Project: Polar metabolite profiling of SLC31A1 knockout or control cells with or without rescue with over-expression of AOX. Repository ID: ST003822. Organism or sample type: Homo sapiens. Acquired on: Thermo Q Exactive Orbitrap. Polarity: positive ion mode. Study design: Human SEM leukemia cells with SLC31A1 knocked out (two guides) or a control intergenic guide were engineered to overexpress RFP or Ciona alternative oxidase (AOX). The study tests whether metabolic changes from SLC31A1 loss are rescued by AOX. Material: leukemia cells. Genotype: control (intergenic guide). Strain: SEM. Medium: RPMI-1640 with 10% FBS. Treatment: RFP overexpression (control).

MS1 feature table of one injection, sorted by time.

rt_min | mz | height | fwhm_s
12.55 | 339.054 | 2.9e5 | 15
12.55 | 385.037 | 7.3e4 | 20
12.55 | 408.112 | 4.7e4 | 19
12.55 | 411.052 | 4.2e4 | 25
12.55 | 345.043 | 3.2e4 | 19
12.55 | 401.010 | 2.8e4 | 14
12.57 | 380.081 | 7.2e4 | 17
12.57 | 456.097 | 6.0e4 | 22
12.57 | 284.197 | 3.3e4 | 113
12.57 | 214.180 | 3.2e4 | 312
12.60 | 406.097 | 1.2e5 | 20
12.60 | 440.942 | 3.9e4 | 14
12.60 | 405.026 | 3.4e4 | 15
12.60 | 308.090 | 2.7e4 | 22
12.62 | 363.055 | 1.6e5 | 19
12.62 | 551.125 | 5.5e4 | 20
12.62 | 377.031 | 5.1e4 | 15
12.62 | 250.038 | 4.5e4 | 14
12.65 | 503.064 | 5.8e4 | 37
12.65 | 396.076 | 5.8e4 | 20
12.65 | 405.008 | 5.4e4 | 17
12.65 | 470.039 | 3.0e4 | 17
12.68 | 598.067 | 7.2e4 | 14
12.70 | 386.995 | 8.8e4 | 17
12.70 | 202.180 | 4.9e4 | 472
12.70 | 394.096 | 4.6e4 | 20
12.70 | 603.022 | 2.8e4 | 11
12.73 | 523.998 | 1.5e5 | 26
12.73 | 331.029 | 1.3e5 | 19
12.73 | 347.071 | 1.2e5 | 15
12.73 | 393.003 | 1.1e5 | 20
12.73 | 600.140 | 4.2e4 | 88
12.73 | 348.055 | 3.4e4 | 36
12.75 | 387.053 | 3.1e4 | 17
12.75 | 313.018 | 2.6e4 | 14
12.78 | 534.131 | 8.7e4 | 31
12.78 | 539.086 | 3.2e4 | 39
12.78 | 535.093 | 3.2e4 | 54
12.78 | 830.585 | 3.1e4 | 11
12.78 | 276.992 | 2.7e4 | 15
12.80 | 552.121 | 4.7e4 | 28
12.83 | 520.105 | 1.8e5 | 22
12.86 | 161.129 | 2.4e5 | 25
12.86 | 561.098 | 4.1e4 | 19
12.88 | 144.102 | 8.9e4 | 25
12.88 | 556.140 | 5.0e4 | 28
12.88 | 212.165 | 3.6e4 | 289
12.88 | 525.084 | 2.6e4 | 23
12.91 | 368.081 | 3.5e4 | 31
12.93 | 313.151 | 5.7e4 | 46
12.96 | 172.982 | 8.0e4 | 23
12.96 | 533.114 | 4.0e4 | 36
12.98 | 356.081 | 1.4e5 | 20
12.98 | 377.010 | 3.8e4 | 26
12.98 | 988.818 | 3.5e4 | 19
12.98 | 386.092 | 3.5e4 | 19
12.98 | 514.104 | 3.0e4 | 131
12.98 | 491.064 | 2.9e4 | 100
13.01 | 457.058 | 3.5e4 | 77
13.01 | 362.040 | 3.4e4 | 14
13.06 | 391.047 | 5.2e4 | 17
13.06 | 678.124 | 2.7e4 | 14
13.06 | 118.065 | 2.6e4 | 177
13.09 | 710.502 | 3.0e4 | 28
13.11 | 234.982 | 9.3e4 | 23
13.11 | 373.037 | 3.2e4 | 48
13.11 | 988.644 | 3.1e4 | 29
13.14 | 101.067 | 2.7e4 | 59
13.16 | 256.965 | 2.6e4 | 17
13.19 | 338.071 | 1.3e5 | 20
13.19 | 406.097 | 5.6e4 | 17
13.19 | 97.991 | 2.9e4 | 281
13.19 | 584.144 | 2.6e4 | 22
13.19 | 79.029 | 2.5e4 | 164
13.22 | 343.026 | 9.2e4 | 17
13.22 | 311.179 | 3.7e4 | 290
13.22 | 102.068 | 3.1e4 | 62
13.22 | 411.052 | 2.9e4 | 19
13.24 | 339.054 | 1.4e5 | 32
13.24 | 365.008 | 2.8e4 | 33
13.27 | 203.103 | 2.9e5 | 63
13.27 | 988.523 | 4.2e4 | 15
13.29 | 347.071 | 7.8e4 | 15
13.29 | 710.358 | 2.9e4 | 23
13.29 | 231.117 | 2.6e4 | 82
13.32 | 425.139 | 5.5e4 | 9
13.32 | 322.056 | 5.1e4 | 12
13.32 | 660.171 | 4.8e4 | 9
13.32 | 240.050 | 4.6e4 | 14
13.32 | 362.029 | 3.8e4 | 12
13.32 | 344.036 | 3.4e4 | 12
13.32 | 385.072 | 2.8e4 | 11
13.35 | 194.045 | 2.7e5 | 11
13.35 | 276.071 | 2.6e5 | 12
13.35 | 212.055 | 1.5e5 | 14
13.35 | 286.055 | 1.5e5 | 14
13.35 | 258.061 | 1.2e5 | 12
13.35 | 380.128 | 6.1e4 | 11
13.35 | 339.102 | 5.3e4 | 12
13.35 | 388.021 | 4.9e4 | 15
13.35 | 654.129 | 3.9e4 | 12
13.35 | 400.053 | 3.9e4 | 8
13.35 | 687.104 | 3.6e4 | 11
13.35 | 143.154 | 3.4e4 | 134
13.35 | 73.902 | 2.9e4 | 6
13.35 | 557.072 | 2.9e4 | 68
13.37 | 366.039 | 2.4e5 | 15
13.37 | 382.014 | 4.1e4 | 14
13.37 | 176.034 | 4.1e4 | 11
13.37 | 422.035 | 3.8e4 | 15
13.37 | 204.106 | 3.1e4 | 50
13.37 | 129.018 | 3.0e4 | 15
13.37 | 166.050 | 2.9e4 | 20
13.37 | 322.092 | 2.9e4 | 11
13.37 | 441.134 | 2.6e4 | 11
13.40 | 184.181 | 3.9e4 | 402
13.40 | 461.054 | 3.2e4 | 25
13.40 | 101.074 | 2.7e4 | 42
13.42 | 456.097 | 8.0e4 | 20
13.42 | 481.081 | 6.7e4 | 25
13.45 | 230.113 | 2.3e5 | 80
13.47 | 167.107 | 2.9e4 | 129
13.55 | 246.181 | 9.3e4 | 23
13.55 | 90.094 | 4.1e4 | 25
13.58 | 137.117 | 3.9e4 | 22
13.60 | 147.113 | 3.9e5 | 25
13.60 | 199.091 | 4.8e4 | 25
13.63 | 119.090 | 2.7e4 | 219
13.63 | 628.131 | 2.6e4 | 81
13.63 | 457.303 | 2.6e4 | 96
13.66 | 136.100 | 4.9e4 | 25
13.66 | 84.081 | 3.1e4 | 31
13.66 | 154.130 | 2.6e4 | 20
13.68 | 154.124 | 1.0e5 | 23
13.68 | 412.071 | 6.1e4 | 16
13.68 | 393.003 | 5.2e4 | 20
13.68 | 714.889 | 3.1e4 | 20
13.68 | 432.097 | 2.8e4 | 17
13.68 | 394.096 | 2.8e4 | 16
13.71 | 366.065 | 3.4e5 | 17
13.71 | 371.021 | 1.8e5 | 17
13.71 | 349.039 | 7.3e4 | 19
13.71 | 714.638 | 6.3e4 | 14
13.71 | 386.995 | 3.9e4 | 17
13.71 | 779.330 | 3.7e4 | 12
13.71 | 531.098 | 2.7e4 | 37
13.73 | 140.986 | 2.8e4 | 163
13.76 | 714.722 | 5.4e4 | 45
13.76 | 419.042 | 2.8e4 | 12
13.78 | 779.603 | 4.5e4 | 39
13.81 | 714.805 | 5.5e4 | 11
13.84 | 779.421 | 3.6e4 | 23
13.89 | 779.696 | 3.6e4 | 19
13.91 | 343.026 | 7.2e4 | 14
13.91 | 560.106 | 6.7e4 | 22
13.91 | 401.031 | 5.2e4 | 31
13.91 | 256.175 | 3.3e4 | 231
13.94 | 70.065 | 1.0e5 | 8
13.94 | 321.044 | 5.3e4 | 12
13.94 | 396.075 | 3.8e4 | 36
13.94 | 198.149 | 3.1e4 | 357
13.97 | 193.002 | 4.2e4 | 258
13.97 | 185.117 | 4.1e4 | 28
13.97 | 281.029 | 3.4e4 | 31
13.99 | 175.060 | 6.9e4 | 17
13.99 | 779.512 | 6.7e4 | 9
13.99 | 565.062 | 3.6e4 | 16
14.02 | 714.555 | 5.1e4 | 14
14.02 | 207.018 | 4.0e4 | 130
14.02 | 179.064 | 3.8e4 | 253
14.02 | 175.095 | 2.9e4 | 25
14.02 | 484.093 | 2.7e4 | 33
14.02 | 174.998 | 2.6e4 | 90
14.04 | 175.180 | 1.4e5 | 20
14.04 | 175.104 | 4.7e4 | 19
14.04 | 627.116 | 3.5e4 | 23
14.04 | 175.134 | 3.2e4 | 25
14.07 | 175.111 | 2.6e5 | 25
14.07 | 709.787 | 3.5e4 | 26
14.07 | 175.098 | 3.3e4 | 23
14.07 | 159.157 | 3.2e4 | 14
14.07 | 122.084 | 3.2e4 | 25
14.10 | 219.083 | 1.6e5 | 25
14.10 | 218.186 | 5.2e4 | 61
14.10 | 179.091 | 4.7e4 | 25
14.10 | 74.023 | 3.0e4 | 23
14.12 | 70.065 | 2.0e5 | 22
14.12 | 184.130 | 1.8e5 | 22
14.12 | 207.109 | 1.4e5 | 23
14.12 | 116.071 | 1.2e5 | 31
14.12 | 253.096 | 9.5e4 | 25
14.12 | 157.108 | 6.0e4 | 11
14.12 | 229.091 | 5.1e4 | 23
14.12 | 248.124 | 5.0e4 | 96
14.12 | 138.091 | 4.8e4 | 458
14.12 | 73.063 | 4.7e4 | 19
14.12 | 229.199 | 3.8e4 | 328
14.12 | 391.051 | 3.7e4 | 25
14.12 | 263.104 | 2.9e4 | 22
14.12 | 779.876 | 2.8e4 | 23
